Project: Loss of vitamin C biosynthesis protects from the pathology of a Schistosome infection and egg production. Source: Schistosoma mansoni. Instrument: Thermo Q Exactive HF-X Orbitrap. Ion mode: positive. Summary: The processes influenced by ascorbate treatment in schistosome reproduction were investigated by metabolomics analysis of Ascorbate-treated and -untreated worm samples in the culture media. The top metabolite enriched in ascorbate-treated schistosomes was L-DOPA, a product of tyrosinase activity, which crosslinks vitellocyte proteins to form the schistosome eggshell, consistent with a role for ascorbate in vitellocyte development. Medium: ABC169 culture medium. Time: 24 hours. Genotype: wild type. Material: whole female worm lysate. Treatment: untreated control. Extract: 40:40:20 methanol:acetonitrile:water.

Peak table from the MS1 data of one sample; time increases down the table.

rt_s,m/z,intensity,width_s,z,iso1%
553,117.102,9.4e4,9,-,-
553,875.333,8.5e4,10,-,-
553,222.000,7.8e4,14,-,-
553,483.182,6.7e4,10,-,-
553,298.992,6.2e4,16,-,-
553,611.974,6.0e4,6,-,-
554,109.028,5.1e5,11,-,-
554,471.999,4.1e5,16,-,-
554,963.064,2.6e5,14,-,-
554,172.152,1.2e5,28,-,-
554,123.080,6.0e4,10,-,-
556,212.042,2.8e5,8,-,-
556,156.072,1.2e5,16,-,-
556,876.058,1.1e5,8,-,-
556,391.283,8.5e4,38,-,-
556,219.097,7.1e4,11,-,-
558,315.079,8.5e5,15,1,12
558,212.098,3.6e5,17,-,-
558,424.155,1.1e5,18,-,-
559,243.026,3.5e5,14,-,-
559,262.139,2.3e5,11,-,-
559,963.269,2.1e5,10,-,-
559,469.203,1.2e5,13,-,-
559,262.906,1.1e5,15,-,-
559,185.091,9.8e4,51,-,-
559,156.064,9.5e4,28,-,-
559,257.149,8.4e4,9,-,-
559,156.087,7.6e4,30,-,-
559,109.101,7.4e4,9,-,-
559,174.895,4.6e4,15,-,-
560,171.112,1.4e6,163,-,-
560,304.161,2.5e5,10,-,-
560,246.206,2.1e5,8,-,-
560,290.145,1.9e5,14,-,-
560,276.154,1.3e5,11,-,-
560,273.036,1.2e5,9,-,-
560,331.053,7.5e4,8,-,-
560,382.043,5.8e4,21,-,-
560,445.165,5.3e4,16,-,-
561,427.093,1.2e6,24,1,14
